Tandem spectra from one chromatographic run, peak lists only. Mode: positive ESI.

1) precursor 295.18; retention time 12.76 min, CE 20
295.17 999

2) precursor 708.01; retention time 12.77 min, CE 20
133.03 375
248.03 689
363.02 999
478.02 908
593.00 319

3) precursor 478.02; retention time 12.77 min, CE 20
133.03 999
248.03 437

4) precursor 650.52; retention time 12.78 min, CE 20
133.03 999
248.03 613
478.02 436

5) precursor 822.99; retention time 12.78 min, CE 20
593.02 999

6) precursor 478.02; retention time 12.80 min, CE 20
133.03 999
248.03 670

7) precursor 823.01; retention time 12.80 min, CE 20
248.03 584
478.02 551
593.01 999

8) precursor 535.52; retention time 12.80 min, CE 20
133.03 999
248.03 457

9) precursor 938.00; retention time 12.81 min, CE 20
478.02 541
593.01 999
708.01 684

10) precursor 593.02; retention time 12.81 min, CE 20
133.03 695
231.00 236
248.03 999
363.02 461

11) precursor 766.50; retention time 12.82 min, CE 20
133.03 999
535.51 981

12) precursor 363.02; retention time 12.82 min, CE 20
133.03 999

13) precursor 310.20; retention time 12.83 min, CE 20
130.05 51
273.12 40
291.13 39
295.18 999
296.18 219

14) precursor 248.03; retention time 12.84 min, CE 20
88.08 214
116.01 615
133.03 999
246.21 780

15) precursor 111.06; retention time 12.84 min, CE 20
83.06 999
111.06 693

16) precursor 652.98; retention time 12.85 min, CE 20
133.03 999

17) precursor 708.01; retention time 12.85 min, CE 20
133.03 352
248.03 639
363.02 791
478.02 999

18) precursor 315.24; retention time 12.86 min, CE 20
81.07 220
93.07 169
193.13 414
231.14 212
259.18 179
299.21 210
313.22 226
315.24 999

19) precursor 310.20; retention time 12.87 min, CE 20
223.12 48
273.11 41
295.18 999
296.18 238

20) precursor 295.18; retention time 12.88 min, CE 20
295.17 999

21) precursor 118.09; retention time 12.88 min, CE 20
118.09 999

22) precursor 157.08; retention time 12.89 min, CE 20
82.06 112
83.06 155
93.05 90
95.06 84
110.08 999
111.08 51

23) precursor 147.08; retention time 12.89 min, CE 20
84.05 999
130.06 520

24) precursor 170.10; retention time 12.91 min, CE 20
83.06 187
95.06 247
96.07 999
97.08 250
109.08 407
124.09 294
126.11 271
170.10 639

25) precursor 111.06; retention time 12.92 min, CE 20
82.06 671
83.06 999
111.06 901

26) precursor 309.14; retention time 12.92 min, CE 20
97.03 81
130.05 75
273.11 109
291.13 83
295.18 999
296.18 177
309.14 80

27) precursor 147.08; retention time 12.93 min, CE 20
84.05 999
130.05 430

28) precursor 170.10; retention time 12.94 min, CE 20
83.06 138
95.06 252
96.07 999
97.08 115
109.08 398
124.09 177
126.11 195
170.10 456

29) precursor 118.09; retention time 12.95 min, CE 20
118.09 999

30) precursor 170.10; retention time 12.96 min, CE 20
83.06 92
95.06 252
96.07 999
97.08 137
109.08 249
124.09 154
125.08 104
126.11 171
170.10 406

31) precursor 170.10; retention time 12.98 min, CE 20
68.05 72
83.06 102
95.06 260
96.07 999
97.08 191
109.08 356
124.09 179
126.11 163
170.10 420

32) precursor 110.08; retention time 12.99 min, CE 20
82.06 999
83.06 774

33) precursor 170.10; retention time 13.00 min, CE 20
68.05 65
83.06 158
95.06 291
96.07 999
97.08 197
109.08 373
124.09 203
125.08 73
126.11 228
170.10 413

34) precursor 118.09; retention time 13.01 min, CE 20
118.09 999

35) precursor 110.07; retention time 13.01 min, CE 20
82.06 999
83.07 928

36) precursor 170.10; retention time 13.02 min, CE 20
68.05 88
81.05 44
83.06 107
95.06 229
96.07 999
97.08 150
109.08 250
124.09 194
125.08 76
126.11 168
170.10 395

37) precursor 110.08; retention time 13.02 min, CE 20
82.06 999
83.06 791

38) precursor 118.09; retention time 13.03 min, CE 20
118.09 999

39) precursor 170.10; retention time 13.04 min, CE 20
68.05 90
83.06 131
95.06 372
96.07 999
97.08 198
109.08 419
124.09 186
125.08 107
126.11 276
170.10 546

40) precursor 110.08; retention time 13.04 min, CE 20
82.06 999
83.06 698
93.05 557

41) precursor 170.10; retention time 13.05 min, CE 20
68.05 108
81.05 52
83.06 75
95.06 287
96.07 999
97.08 216
109.08 308
124.09 173
125.08 49
126.11 220
170.10 408

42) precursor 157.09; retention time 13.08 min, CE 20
81.05 30
82.06 97
83.06 239
93.05 136
95.06 67
98.98 28
110.08 999
111.08 64
116.99 25

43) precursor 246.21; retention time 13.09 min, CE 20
88.08 281
246.21 999

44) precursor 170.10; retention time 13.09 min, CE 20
68.05 72
81.05 70
83.07 108
95.07 337
96.07 999
97.08 217
109.08 421
124.09 193
125.08 52
126.11 197
170.10 464

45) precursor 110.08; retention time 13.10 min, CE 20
82.06 999
83.07 876

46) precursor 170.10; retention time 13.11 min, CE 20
68.05 52
81.05 57
83.06 61
95.06 325
96.07 999
97.08 261
109.08 392
124.09 185
126.11 178
170.10 481

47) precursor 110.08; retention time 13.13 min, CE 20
82.06 999
83.07 774
110.08 763

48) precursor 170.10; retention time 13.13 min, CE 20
68.05 80
83.06 111
95.06 274
96.07 999
97.08 184
109.08 424
124.09 160
126.11 168
170.10 415

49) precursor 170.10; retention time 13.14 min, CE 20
68.05 97
83.06 160
95.06 479
96.07 999
97.08 209
109.08 370
124.09 93
126.11 218
170.10 396

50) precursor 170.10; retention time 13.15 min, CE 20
68.05 71
83.06 104
95.06 199
96.07 999
97.08 195
109.08 354
124.09 158
125.08 76
126.11 212
170.10 493

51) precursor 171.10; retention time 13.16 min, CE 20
68.05 77
81.05 75
83.06 92
95.07 280
96.07 999
97.08 148
109.08 374
124.09 201
125.08 57
126.11 196

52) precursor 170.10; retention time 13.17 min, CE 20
68.05 82
83.06 80
95.06 357
96.07 999
97.08 139
109.08 343
124.09 163
125.08 101
126.11 221
170.10 517

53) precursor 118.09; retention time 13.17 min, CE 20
118.09 999

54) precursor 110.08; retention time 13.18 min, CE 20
82.06 985
83.06 999
110.08 815

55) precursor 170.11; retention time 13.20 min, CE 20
81.05 68
83.06 84
95.07 308
96.07 999
97.08 127
109.08 327
124.09 140
126.11 188
170.10 418

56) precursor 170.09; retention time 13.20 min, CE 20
81.05 60
83.06 69
95.06 266
96.07 999
97.08 224
109.08 409
124.09 190
125.07 76
126.11 238
170.10 498

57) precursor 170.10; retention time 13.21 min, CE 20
68.05 82
83.06 96
95.06 273
96.07 999
97.08 248
109.08 492
124.09 218
126.11 206
170.10 522

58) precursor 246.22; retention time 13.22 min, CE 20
88.08 199
246.21 999

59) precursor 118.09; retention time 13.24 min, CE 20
118.09 999

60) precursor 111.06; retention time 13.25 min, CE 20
82.06 999
83.06 669

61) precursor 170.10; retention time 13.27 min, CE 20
68.05 73
83.07 57
95.07 218
96.07 999
97.08 150
109.08 220
124.09 156
126.11 189
170.10 403

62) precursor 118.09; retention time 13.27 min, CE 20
118.09 999

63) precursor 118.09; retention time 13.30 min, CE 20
118.09 999

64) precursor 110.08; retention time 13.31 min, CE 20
82.06 999

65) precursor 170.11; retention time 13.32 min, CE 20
83.06 92
95.06 297
96.07 999
97.08 201
109.08 424
124.09 135
126.11 204
170.10 347

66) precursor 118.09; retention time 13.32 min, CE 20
118.09 999

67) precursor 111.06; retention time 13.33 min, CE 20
82.06 999
83.06 772
111.06 932

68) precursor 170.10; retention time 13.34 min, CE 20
83.06 93
95.07 303
96.07 999
97.08 154
109.08 362
124.09 183
125.08 74
126.11 127
170.10 467

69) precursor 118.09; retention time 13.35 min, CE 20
118.09 999

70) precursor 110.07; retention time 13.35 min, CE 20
82.06 999

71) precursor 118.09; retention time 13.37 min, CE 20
118.09 999

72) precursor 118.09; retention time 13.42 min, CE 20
118.09 999

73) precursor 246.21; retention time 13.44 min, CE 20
70.07 187
246.21 999

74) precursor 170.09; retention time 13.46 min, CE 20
68.05 96
83.06 100
95.06 277
96.07 999
97.08 128
109.08 428
124.09 316
126.11 228
170.10 539

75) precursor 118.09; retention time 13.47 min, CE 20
118.09 999

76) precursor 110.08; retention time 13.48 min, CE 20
82.06 999

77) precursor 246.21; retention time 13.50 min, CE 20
70.07 185
106.09 198
228.20 189
246.21 999

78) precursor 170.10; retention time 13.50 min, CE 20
83.06 96
95.06 228
96.07 999
97.08 118
109.08 421
124.09 252
125.08 98
126.11 133
170.10 410

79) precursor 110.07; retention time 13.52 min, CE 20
81.05 765
82.06 999
83.06 929

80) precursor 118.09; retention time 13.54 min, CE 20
118.09 999

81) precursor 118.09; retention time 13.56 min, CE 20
118.09 999

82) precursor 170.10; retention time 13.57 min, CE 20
83.06 114
95.06 220
96.07 999
97.08 204
109.08 340
124.09 179
126.11 191
170.10 604

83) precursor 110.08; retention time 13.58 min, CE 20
82.06 818
83.06 999

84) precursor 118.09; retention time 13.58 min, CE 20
118.09 999

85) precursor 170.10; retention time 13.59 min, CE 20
95.06 218
96.07 999
97.08 196
109.08 379
124.09 174
126.11 207
170.10 409

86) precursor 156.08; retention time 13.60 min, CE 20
68.05 26
82.06 100
83.06 190
93.05 116
95.06 48
98.98 55
110.08 999
111.08 70
156.08 134

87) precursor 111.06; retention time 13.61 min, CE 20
82.06 999
83.07 885

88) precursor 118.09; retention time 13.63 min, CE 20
118.09 999

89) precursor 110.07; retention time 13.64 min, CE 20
82.06 843
83.06 999

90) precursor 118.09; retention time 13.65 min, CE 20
118.09 999

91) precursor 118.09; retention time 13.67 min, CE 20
118.09 999

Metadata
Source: Homo sapiens
MS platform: Bruker Impact II QqTOF
Preparation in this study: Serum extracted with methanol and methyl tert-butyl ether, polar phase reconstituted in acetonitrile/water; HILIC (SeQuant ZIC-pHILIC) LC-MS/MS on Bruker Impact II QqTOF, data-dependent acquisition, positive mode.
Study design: Serum metabolomics of adults with NAFLD-related cirrhosis, grouped as compensated or decompensated at baseline. The study asks whether serum metabolic signatures support gut microbial signatures of hepatic decompensation.
Clinical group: compensated NAFLD-related cirrhosis
Material: serum
Method: HILIC; SeQuant ZIC-pHILIC Column; Bruker Impact II QqTOF
Dataset: Cirrhosis-related metabolomics study
Accession: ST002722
